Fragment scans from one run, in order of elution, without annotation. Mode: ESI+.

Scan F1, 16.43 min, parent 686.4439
(667.4021, 160)
(651.4365, 249)
(634.4141, 230)
(633.4034, 233)
(337.2368, 223)
(336.2227, 252)
(335.2171, 773)
(333.2094, 135)
(318.2133, 253)
(317.2146, 1000)
(315.1953, 224)
(301.2118, 142)
(299.2010, 191)
(271.1995, 149)

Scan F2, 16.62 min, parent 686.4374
(351.2046, 83)
(336.2209, 201)
(335.2188, 1000)
(333.2040, 122)
(319.2220, 70)
(318.2622, 110)
(318.2134, 144)
(317.2087, 725)
(315.1889, 219)
(299.2275, 93)
(289.2398, 128)
(275.2431, 87)
(149.0955, 74)
(131.0782, 78)

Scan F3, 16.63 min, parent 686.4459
(651.4080, 75)
(367.2446, 66)
(336.2252, 158)
(335.2198, 1000)
(334.2044, 75)
(333.1963, 85)
(319.2173, 57)
(318.2169, 161)
(317.2108, 614)
(315.1902, 93)
(301.2076, 69)
(299.1986, 103)
(290.2228, 64)
(289.2164, 93)

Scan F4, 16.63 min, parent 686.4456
(651.4202, 74)
(351.2154, 55)
(337.2311, 78)
(336.2275, 253)
(335.2202, 1000)
(333.2109, 121)
(319.2600, 63)
(319.2215, 112)
(318.2164, 98)
(317.2110, 529)
(315.1870, 90)
(301.2138, 55)
(299.1962, 163)
(289.2182, 120)

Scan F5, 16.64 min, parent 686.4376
(651.4207, 54)
(351.2092, 49)
(337.2307, 79)
(336.2163, 204)
(335.2204, 1000)
(319.2856, 45)
(319.2271, 75)
(318.2131, 174)
(317.2118, 567)
(301.2471, 49)
(301.2182, 47)
(300.2038, 44)
(299.2092, 84)
(289.2133, 172)

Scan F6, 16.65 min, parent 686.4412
(651.4207, 48)
(337.2342, 51)
(336.2237, 217)
(335.3380, 52)
(335.2190, 1000)
(334.2007, 46)
(333.1953, 72)
(319.2239, 78)
(318.2126, 123)
(317.2083, 698)
(301.2202, 68)
(301.1882, 51)
(299.2020, 132)
(289.2132, 57)

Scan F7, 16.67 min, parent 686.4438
(669.4032, 52)
(653.4583, 44)
(651.4188, 125)
(351.2160, 56)
(337.2188, 73)
(336.2235, 328)
(335.2208, 1000)
(333.2081, 109)
(319.2210, 130)
(318.2104, 136)
(317.2109, 684)
(301.2111, 151)
(299.1959, 189)
(289.2202, 104)

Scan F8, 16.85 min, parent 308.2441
(291.2289, 157)
(273.2224, 158)
(233.1933, 170)
(231.2068, 77)
(177.1581, 314)
(177.1245, 503)
(159.1151, 76)
(149.1254, 98)
(119.0862, 101)
(107.0819, 219)
(105.0694, 96)
(99.0439, 214)
(95.0817, 76)
(95.0498, 1000)

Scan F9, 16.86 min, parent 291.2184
(177.1623, 135)
(177.1271, 324)
(159.1156, 150)
(135.1151, 81)
(123.0784, 82)
(121.1028, 114)
(119.0854, 118)
(107.0889, 111)
(99.0428, 359)
(95.0849, 111)
(95.0483, 1000)
(83.0866, 94)
(81.0693, 90)
(69.0743, 83)

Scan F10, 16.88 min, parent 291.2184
(233.1897, 111)
(177.1293, 337)
(159.1150, 177)
(135.1164, 95)
(121.0996, 150)
(107.0861, 303)
(105.0700, 100)
(99.0435, 297)
(95.0818, 183)
(95.0492, 1000)
(93.0684, 120)
(81.0697, 91)
(71.0495, 154)
(69.0698, 91)

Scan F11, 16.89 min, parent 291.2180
(233.1900, 169)
(177.1620, 184)
(177.1277, 357)
(159.1139, 116)
(147.0818, 102)
(135.1133, 120)
(119.0871, 167)
(107.0865, 134)
(105.0710, 96)
(99.0443, 151)
(95.0855, 123)
(95.0486, 1000)
(93.0689, 111)
(71.0494, 95)

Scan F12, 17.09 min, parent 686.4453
(653.4039, 57)
(651.4249, 47)
(351.2306, 51)
(337.2273, 70)
(336.2252, 165)
(335.2207, 1000)
(334.2192, 42)
(333.2033, 113)
(319.2240, 50)
(318.2253, 50)
(317.2114, 283)
(315.1938, 44)
(301.2158, 62)
(147.0787, 51)

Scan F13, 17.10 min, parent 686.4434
(652.4183, 43)
(651.4244, 55)
(337.2302, 81)
(336.2249, 250)
(335.2214, 1000)
(334.2104, 64)
(333.2050, 77)
(319.2291, 100)
(318.2281, 83)
(317.2087, 430)
(315.1907, 70)
(301.2221, 100)
(299.1881, 50)
(289.2022, 52)

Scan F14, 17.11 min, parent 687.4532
(670.3548, 49)
(337.2351, 47)
(336.2259, 263)
(335.2216, 1000)
(334.2010, 71)
(333.2142, 63)
(320.2213, 49)
(319.2247, 84)
(318.2123, 72)
(317.2119, 354)
(305.2019, 70)
(301.2122, 72)
(289.2174, 64)
(147.0796, 47)

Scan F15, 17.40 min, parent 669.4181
(633.4244, 95)
(337.2330, 97)
(336.2231, 146)
(335.2209, 1000)
(334.2044, 93)
(333.2063, 91)
(319.2214, 166)
(318.2173, 326)
(317.2091, 809)
(301.2163, 78)
(299.1942, 120)
(289.2098, 169)
(271.2027, 119)
(131.0844, 82)

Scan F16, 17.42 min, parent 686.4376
(669.4221, 82)
(651.4014, 91)
(337.2324, 107)
(336.2212, 145)
(335.2189, 624)
(333.2057, 117)
(319.2373, 79)
(318.2148, 234)
(317.2104, 1000)
(315.2471, 61)
(299.2028, 97)
(289.2167, 115)
(271.2029, 70)
(147.0802, 76)

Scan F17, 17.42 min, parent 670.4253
(651.4097, 75)
(336.2265, 270)
(335.2213, 812)
(333.2014, 86)
(319.2267, 133)
(318.2113, 278)
(317.2091, 1000)
(307.2291, 75)
(305.2106, 75)
(303.2290, 128)
(301.2265, 111)
(299.2082, 91)
(289.2247, 135)
(147.0826, 121)

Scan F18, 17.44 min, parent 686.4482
(669.4353, 39)
(651.4404, 42)
(337.2334, 72)
(336.2319, 119)
(335.2235, 708)
(333.2070, 57)
(319.2198, 100)
(318.2143, 219)
(317.2080, 1000)
(301.2183, 38)
(299.1996, 62)
(289.2180, 96)
(165.0845, 42)
(147.0803, 68)

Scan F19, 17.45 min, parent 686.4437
(651.3976, 57)
(351.2211, 51)
(337.2313, 78)
(336.2196, 156)
(335.2221, 839)
(333.2160, 49)
(319.2191, 61)
(318.2192, 264)
(317.2110, 1000)
(315.1985, 83)
(299.2001, 69)
(289.2192, 122)
(165.0903, 53)
(147.0775, 72)

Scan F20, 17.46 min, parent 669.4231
(669.4262, 56)
(651.4105, 161)
(337.2299, 58)
(336.2236, 261)
(335.2211, 854)
(333.2073, 95)
(319.2313, 87)
(318.2149, 170)
(317.2103, 1000)
(315.2029, 72)
(301.2092, 192)
(299.1985, 127)
(289.2145, 153)
(271.1971, 84)

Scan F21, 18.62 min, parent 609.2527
(492.9342, 662)
(273.2047, 1000)
(157.1009, 824)
(121.1050, 784)

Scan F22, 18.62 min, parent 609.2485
(438.2664, 984)
(169.1294, 1000)

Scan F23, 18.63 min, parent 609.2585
(592.5051, 731)
(591.2813, 925)
(563.3909, 821)
(352.2446, 806)
(287.1966, 1000)

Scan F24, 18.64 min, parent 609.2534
(572.4500, 984)
(519.2651, 1000)
(461.2189, 984)
(389.1290, 825)
(326.2570, 904)

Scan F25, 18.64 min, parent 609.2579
(591.3705, 1000)
(591.2507, 1000)

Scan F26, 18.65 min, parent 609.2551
(594.4133, 746)
(591.2689, 1000)
(573.4209, 985)
(123.0811, 806)

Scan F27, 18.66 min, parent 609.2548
(574.3508, 855)
(299.2051, 697)
(289.1624, 816)
(287.2043, 1000)
(160.1204, 697)
(130.0768, 658)

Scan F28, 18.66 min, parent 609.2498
(275.1682, 1000)
(261.0996, 674)
(239.2142, 662)
(215.1612, 831)

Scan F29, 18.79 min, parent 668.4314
(652.4350, 399)
(651.4237, 1000)
(634.4169, 252)
(633.4146, 337)
(605.4194, 144)
(337.2327, 121)
(335.2208, 163)
(333.2050, 259)
(318.2141, 164)
(317.2105, 536)
(299.1999, 118)
(289.2152, 105)
(165.0984, 99)
(147.0767, 107)

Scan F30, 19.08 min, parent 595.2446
(595.2516, 1000)
(535.2367, 38)
(475.3865, 34)
(375.2159, 36)
(335.2094, 42)
(215.1792, 50)

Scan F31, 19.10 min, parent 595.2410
(561.3764, 667)
(535.2120, 595)
(393.1566, 595)
(375.2012, 750)
(289.2108, 584)
(277.1734, 619)
(133.0994, 1000)
(109.1100, 584)
(93.0773, 619)

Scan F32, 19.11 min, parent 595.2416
(536.2104, 402)
(375.2101, 1000)
(354.2916, 433)
(335.2194, 386)
(317.2143, 583)
(307.1927, 441)
(219.1816, 410)
(180.1179, 520)

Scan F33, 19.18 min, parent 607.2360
(548.2479, 346)
(547.2783, 818)
(547.2236, 1000)
(303.2210, 315)
(211.1385, 352)
(135.1249, 315)
(130.1102, 384)

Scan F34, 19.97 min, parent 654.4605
(654.4519, 84)
(639.4387, 90)
(638.4437, 297)
(637.4405, 1000)
(620.4481, 83)
(335.2142, 198)
(333.2021, 80)
(318.2191, 100)
(317.2205, 166)
(315.2132, 78)
(303.2260, 255)
(301.2209, 139)
(133.1046, 147)
(131.0836, 108)

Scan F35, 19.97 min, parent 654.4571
(638.4496, 403)
(637.4448, 1000)
(635.4910, 125)
(619.4282, 90)
(335.2148, 181)
(319.2200, 143)
(318.2091, 126)
(317.2693, 77)
(317.2050, 346)
(303.2317, 158)
(299.2163, 95)
(289.2253, 98)
(149.0991, 80)
(133.1040, 140)

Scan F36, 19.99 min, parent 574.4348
(534.5671, 42)
(357.2043, 77)
(336.2245, 209)
(335.2177, 1000)
(319.2249, 56)
(318.2254, 147)
(317.2093, 558)
(300.1888, 48)
(289.2170, 161)
(281.2342, 45)
(205.1917, 125)
(155.0125, 41)

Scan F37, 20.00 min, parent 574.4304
(337.2315, 56)
(336.2242, 300)
(335.2186, 1000)
(318.2127, 208)
(317.2104, 902)
(313.2809, 90)
(290.2218, 55)
(289.2180, 216)
(271.1979, 56)
(251.2104, 46)
(247.2039, 63)
(205.1944, 71)
(203.1816, 68)
(135.1155, 51)

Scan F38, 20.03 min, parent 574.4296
(523.3677, 34)
(337.2209, 50)
(336.2273, 251)
(335.2212, 1000)
(319.2246, 37)
(318.2104, 146)
(317.2120, 667)
(289.2140, 222)
(275.2047, 44)
(271.2030, 39)
(205.1956, 75)
(163.1417, 34)
(123.1213, 34)

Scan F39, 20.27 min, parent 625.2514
(607.2515, 854)
(589.4449, 641)
(581.2762, 602)
(566.2263, 514)
(538.2623, 670)
(514.9824, 592)
(451.1664, 534)
(449.3277, 534)
(325.1943, 854)
(313.2983, 476)
(307.1894, 1000)
(303.2415, 553)
(289.1788, 631)
(133.1031, 951)

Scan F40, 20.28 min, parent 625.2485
(607.4216, 426)
(589.4516, 574)
(581.2954, 531)
(566.2599, 966)
(565.3516, 444)
(565.2520, 1000)
(538.2501, 548)
(521.2628, 757)
(307.1764, 722)
(303.2506, 487)
(217.2266, 461)
(133.1107, 583)
(86.0657, 478)

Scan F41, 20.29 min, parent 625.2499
(609.2538, 504)
(608.2642, 913)
(607.2393, 1000)
(605.4362, 527)
(571.8928, 441)
(566.2383, 779)
(565.2308, 874)
(539.2855, 669)
(538.2965, 795)
(538.2501, 504)
(307.1902, 653)
(299.1986, 480)
(293.2033, 449)
(291.2521, 527)

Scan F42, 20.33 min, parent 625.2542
(608.2635, 789)
(607.2625, 343)
(581.2637, 620)
(566.2401, 615)
(565.2497, 741)
(538.3609, 440)
(538.2530, 1000)
(522.2455, 349)
(466.2401, 391)
(318.2919, 373)
(307.1965, 416)
(301.1991, 398)
(251.1975, 349)
(145.1246, 361)

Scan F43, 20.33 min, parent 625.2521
(608.2635, 414)
(607.2435, 353)
(581.2546, 586)
(566.3945, 502)
(566.2633, 519)
(565.3014, 431)
(539.2849, 569)
(538.3372, 425)
(538.2587, 1000)
(537.2583, 508)
(451.2631, 359)
(303.2462, 392)
(285.2234, 326)
(218.1152, 376)

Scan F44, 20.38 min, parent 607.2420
(548.2313, 743)
(475.2553, 662)
(417.9899, 757)
(287.2063, 676)
(205.1908, 770)
(152.1062, 1000)

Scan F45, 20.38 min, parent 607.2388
(547.2328, 1000)
(429.2903, 593)

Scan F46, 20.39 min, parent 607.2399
(547.2265, 1000)
(509.3951, 472)
(271.2013, 481)
(219.1730, 689)
(157.1516, 500)

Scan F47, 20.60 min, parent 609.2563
(607.2593, 372)
(592.2636, 390)
(591.2573, 1000)
(559.2524, 305)
(550.3436, 224)
(532.3050, 242)
(531.2426, 274)
(436.4349, 318)
(317.2135, 220)
(289.1265, 242)
(263.2251, 220)

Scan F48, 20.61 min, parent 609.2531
(607.2635, 126)
(593.3113, 200)
(592.2726, 311)
(591.2556, 1000)
(566.3035, 119)
(559.2378, 144)
(531.2396, 146)
(353.2874, 126)
(177.1046, 128)

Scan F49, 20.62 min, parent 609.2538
(593.2681, 119)
(592.3407, 340)
(592.2712, 360)
(591.2606, 1000)
(577.2078, 206)
(559.2138, 119)
(532.2510, 186)
(531.2358, 161)
(433.1651, 80)
(283.1381, 80)

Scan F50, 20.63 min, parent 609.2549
(593.2749, 125)
(592.2545, 397)
(591.2600, 1000)
(560.5291, 64)
(559.3579, 61)
(559.2952, 105)
(559.2268, 148)
(550.2411, 125)
(549.2388, 76)
(532.2332, 84)
(531.2454, 196)
(486.1932, 90)
(199.0827, 76)
(133.1081, 65)

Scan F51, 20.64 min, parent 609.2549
(593.3223, 62)
(593.2373, 59)
(592.3690, 84)
(592.2648, 341)
(591.2527, 1000)
(560.2439, 74)
(559.2321, 189)
(550.2720, 45)
(532.2343, 56)
(531.2347, 143)
(469.2879, 46)

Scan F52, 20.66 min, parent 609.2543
(593.2692, 69)
(592.2684, 385)
(591.2609, 1000)
(577.2426, 49)
(560.2302, 50)
(559.2253, 142)
(550.2466, 50)
(549.2507, 66)
(533.3074, 45)
(532.2439, 55)
(531.3600, 50)
(531.2266, 211)

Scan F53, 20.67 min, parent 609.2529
(592.4500, 56)
(592.2587, 435)
(591.4620, 62)
(591.2581, 1000)
(577.2563, 95)
(560.2791, 80)
(559.2186, 174)
(550.2510, 81)
(549.2529, 73)
(532.2371, 106)
(531.2463, 135)

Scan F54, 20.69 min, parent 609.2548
(593.2708, 88)
(592.2527, 505)
(591.2574, 1000)
(577.2469, 85)
(559.2270, 106)
(550.2585, 53)
(549.2706, 53)
(540.9898, 57)
(532.2439, 76)
(531.2329, 113)
(153.0951, 56)

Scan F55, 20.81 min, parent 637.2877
(601.6030, 51)
(582.3232, 184)
(582.2516, 305)
(581.2371, 1000)
(527.1582, 62)
(525.1705, 111)
(443.7028, 51)
(335.2249, 56)
(317.2076, 59)
(313.2754, 60)
(303.2298, 86)

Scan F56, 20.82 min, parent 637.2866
(617.4750, 66)
(582.2417, 289)
(581.2441, 1000)
(525.1785, 124)
(449.1599, 59)
(393.1293, 106)
(337.0296, 59)
(335.2116, 64)
(319.3477, 62)
(303.2419, 83)
(301.2143, 57)
(225.1363, 64)
(147.1138, 79)
(133.1054, 74)

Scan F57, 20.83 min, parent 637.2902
(582.2409, 578)
(581.2395, 1000)
(525.1870, 236)
(393.0846, 136)
(337.2019, 82)
(335.2405, 59)
(317.2137, 78)
(315.2195, 88)
(301.2035, 76)
(299.1928, 134)
(133.0956, 108)

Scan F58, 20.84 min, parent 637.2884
(583.2416, 148)
(582.3263, 103)
(582.2422, 408)
(581.2454, 1000)
(526.2347, 82)
(525.2153, 90)
(525.1682, 162)
(318.2650, 79)
(317.2130, 131)
(315.2020, 75)
(299.2565, 83)
(271.2094, 71)
(235.1507, 70)
(133.1071, 87)

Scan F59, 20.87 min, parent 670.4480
(637.4326, 42)
(337.2214, 61)
(335.2285, 85)
(319.1511, 44)
(317.2100, 103)
(303.2436, 44)
(302.2216, 238)
(301.2179, 1000)
(231.1846, 70)
(134.1055, 61)
(133.1060, 51)
(131.1038, 45)

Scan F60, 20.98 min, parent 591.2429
(573.6400, 297)
(351.2157, 286)
(229.1966, 309)
(205.1938, 1000)

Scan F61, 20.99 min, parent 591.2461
(369.2314, 277)
(351.2218, 399)
(335.2123, 697)
(305.1992, 378)
(205.1930, 1000)

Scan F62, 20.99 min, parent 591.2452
(556.4660, 286)
(531.2330, 368)
(428.2535, 324)
(355.3499, 269)
(351.2110, 297)
(324.2379, 269)
(271.2243, 291)
(205.1903, 1000)
(202.2089, 275)
(121.1003, 346)

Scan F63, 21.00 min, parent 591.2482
(369.2422, 431)
(323.2202, 465)
(319.2563, 500)
(206.1925, 560)
(205.1998, 1000)

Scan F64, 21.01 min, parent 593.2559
(591.2501, 1000)
(201.1945, 101)
(122.1055, 96)

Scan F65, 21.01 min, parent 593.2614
(593.2702, 1000)
(591.2577, 240)
(351.2198, 33)
(206.2117, 39)
(125.0965, 30)

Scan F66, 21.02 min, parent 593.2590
(591.2592, 1000)
(303.2561, 100)
(285.2137, 100)
(263.2036, 108)

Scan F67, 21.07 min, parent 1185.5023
(595.2585, 113)
(594.4882, 48)
(594.2765, 551)
(593.2715, 1000)
(592.2997, 40)
(591.2466, 49)

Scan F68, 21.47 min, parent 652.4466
(635.4512, 49)
(366.1865, 50)
(335.2128, 76)
(333.2082, 59)
(331.2026, 66)
(318.2124, 58)
(317.2126, 56)
(303.2352, 123)
(302.2197, 161)
(301.2180, 1000)
(299.1983, 44)
(267.2162, 60)
(133.0979, 285)
(131.0867, 67)

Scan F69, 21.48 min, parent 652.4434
(624.6798, 47)
(612.3770, 48)
(335.2775, 49)
(335.2178, 152)
(317.2133, 74)
(315.1906, 56)
(303.2220, 84)
(302.2195, 166)
(301.2143, 1000)
(299.1965, 60)
(169.1220, 49)
(133.1386, 52)
(133.1035, 112)
(131.0869, 169)

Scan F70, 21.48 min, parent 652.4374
(618.5573, 33)
(335.2166, 52)
(317.2133, 52)
(303.2254, 81)
(302.2207, 219)
(301.2160, 1000)
(281.2002, 38)
(169.1170, 51)
(149.0956, 30)
(133.1029, 105)
(131.0830, 102)
(103.0601, 31)

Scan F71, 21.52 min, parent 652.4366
(303.2239, 39)
(302.2880, 47)
(302.2208, 266)
(301.2170, 1000)
(133.1012, 58)
(131.0842, 108)

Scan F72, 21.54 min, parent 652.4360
(303.2370, 43)
(302.2183, 234)
(301.2143, 1000)
(169.1194, 37)
(133.1001, 56)
(131.0842, 128)

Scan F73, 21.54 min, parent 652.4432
(594.1572, 42)
(317.1963, 32)
(303.2256, 39)
(302.2174, 203)
(301.2149, 1000)
(169.1260, 38)
(133.1016, 57)
(131.0854, 105)

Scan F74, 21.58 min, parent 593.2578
(574.7982, 249)
(569.6783, 193)
(534.2454, 279)
(533.2630, 1000)
(491.2079, 182)
(203.1250, 212)
(135.1145, 208)

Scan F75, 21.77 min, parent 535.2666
(535.2686, 1000)
(517.3600, 51)
(319.2150, 49)

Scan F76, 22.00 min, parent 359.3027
(341.3084, 112)
(267.2676, 224)
(137.1343, 146)
(123.1161, 178)
(113.1291, 127)
(111.1160, 158)
(109.1005, 323)
(99.1171, 86)
(97.1020, 249)
(95.0872, 497)
(85.1012, 1000)
(81.0701, 321)
(71.0857, 855)
(69.0705, 202)

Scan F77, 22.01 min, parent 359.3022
(341.3031, 158)
(267.2656, 162)
(123.1181, 165)
(111.1165, 166)
(109.1011, 429)
(99.1146, 182)
(97.1005, 328)
(95.0844, 666)
(85.1016, 716)
(83.0854, 378)
(81.0699, 412)
(71.0848, 1000)
(69.0699, 114)
(67.0539, 152)

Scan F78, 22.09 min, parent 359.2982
(341.3022, 255)
(267.2701, 176)
(123.1197, 151)
(113.1413, 131)
(109.1021, 329)
(99.1187, 106)
(97.1014, 444)
(95.0849, 768)
(85.1008, 677)
(83.0857, 568)
(81.0697, 500)
(71.0854, 1000)
(69.0717, 146)
(67.0546, 222)

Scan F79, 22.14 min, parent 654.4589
(619.4297, 59)
(336.2242, 70)
(335.2214, 246)
(319.2370, 68)
(317.2110, 261)
(305.2305, 58)
(304.2359, 217)
(303.2322, 543)
(302.2215, 188)
(301.2154, 1000)
(285.2119, 62)
(169.1270, 70)
(133.0997, 84)
(131.0824, 173)

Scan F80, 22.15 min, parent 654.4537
(335.2229, 277)
(333.2008, 135)
(318.2154, 139)
(317.2074, 291)
(304.2374, 257)
(303.2319, 975)
(302.2190, 313)
(301.2141, 1000)
(289.2095, 170)
(257.2016, 102)
(209.1507, 80)
(133.1017, 249)
(131.0894, 119)
(93.0698, 98)

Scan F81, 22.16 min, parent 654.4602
(485.5796, 51)
(336.2217, 136)
(335.2207, 350)
(318.2194, 131)
(317.2097, 210)
(304.2338, 189)
(303.2299, 704)
(302.2168, 236)
(301.2160, 1000)
(299.1913, 55)
(289.2165, 82)
(133.1006, 114)
(131.0827, 190)
(93.0728, 61)

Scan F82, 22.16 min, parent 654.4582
(481.9805, 66)
(336.2175, 93)
(335.2200, 337)
(318.2237, 55)
(317.2097, 255)
(304.2329, 242)
(303.2318, 776)
(302.2203, 246)
(301.2151, 1000)
(286.2186, 60)
(275.2438, 46)
(257.2213, 48)
(133.1027, 177)
(131.0867, 106)

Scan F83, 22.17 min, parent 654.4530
(337.2225, 66)
(336.2292, 76)
(335.2219, 292)
(318.2093, 48)
(317.2516, 100)
(317.2072, 203)
(315.1995, 48)
(304.2356, 136)
(303.2335, 680)
(302.2188, 223)
(301.2163, 1000)
(169.1230, 58)
(133.0995, 157)
(131.0849, 106)

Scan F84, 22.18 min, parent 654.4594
(619.5201, 44)
(336.2291, 96)
(335.2234, 376)
(319.2335, 61)
(317.2113, 225)
(304.2307, 193)
(303.2336, 1000)
(302.2171, 189)
(301.2158, 917)
(289.2137, 85)
(153.1253, 55)
(133.1015, 238)
(131.0888, 75)
(93.0666, 65)

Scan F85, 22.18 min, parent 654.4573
(336.2265, 167)
(335.3710, 65)
(335.2180, 416)
(318.2055, 75)
(317.2063, 277)
(304.2321, 233)
(303.2312, 1000)
(302.2180, 301)
(301.3334, 66)
(301.2155, 946)
(289.2126, 124)
(285.2193, 71)
(133.1036, 198)
(131.0842, 144)

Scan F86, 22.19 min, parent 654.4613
(620.4200, 60)
(337.2303, 56)
(336.2213, 60)
(335.2211, 469)
(318.2144, 74)
(317.2097, 329)
(304.2321, 258)
(303.2298, 1000)
(302.2218, 159)
(301.2141, 769)
(289.2160, 88)
(285.2247, 63)
(133.1008, 252)
(131.0837, 103)

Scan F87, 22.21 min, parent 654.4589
(336.2686, 111)
(336.2198, 115)
(335.2224, 508)
(333.2097, 103)
(319.2265, 77)
(318.2270, 78)
(317.2049, 298)
(304.2385, 324)
(303.2318, 1000)
(302.2170, 122)
(301.2155, 967)
(134.0907, 80)
(133.1008, 230)
(131.0862, 82)

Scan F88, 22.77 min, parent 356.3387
(340.3207, 85)
(339.3887, 68)
(339.3310, 233)
(338.3411, 261)
(123.1148, 63)
(109.1006, 85)
(97.1012, 115)
(95.0876, 204)
(85.1011, 290)
(83.0901, 73)
(81.0799, 81)
(71.0848, 286)
(69.0660, 111)
(62.0603, 1000)

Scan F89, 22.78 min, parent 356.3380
(340.3328, 91)
(339.3310, 295)
(338.3430, 182)
(109.1025, 114)
(97.0999, 114)
(95.0848, 217)
(85.0988, 281)
(83.0850, 54)
(81.0698, 127)
(71.0854, 414)
(69.0722, 52)
(67.0528, 72)
(63.0661, 48)
(62.0607, 1000)

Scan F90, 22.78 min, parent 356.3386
(340.3263, 97)
(339.3247, 360)
(338.4052, 94)
(338.3441, 203)
(123.1163, 67)
(109.0985, 153)
(97.1022, 79)
(95.0864, 238)
(85.1014, 334)
(83.0827, 64)
(81.0738, 90)
(71.0843, 411)
(69.0697, 68)
(62.0607, 1000)

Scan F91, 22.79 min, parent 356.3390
(340.3320, 84)
(339.3249, 220)
(338.3385, 215)
(109.0999, 114)
(99.1157, 70)
(97.1007, 110)
(95.0853, 252)
(85.1008, 335)
(83.0843, 74)
(81.0714, 70)
(72.0905, 49)
(71.0847, 422)
(69.0706, 72)
(62.0603, 1000)

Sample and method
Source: Eremophila macmillaniana
Mass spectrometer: micrOTOF-Q II
Material: leaf extract
Setting: eremean
Phylogenetic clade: h11
Study: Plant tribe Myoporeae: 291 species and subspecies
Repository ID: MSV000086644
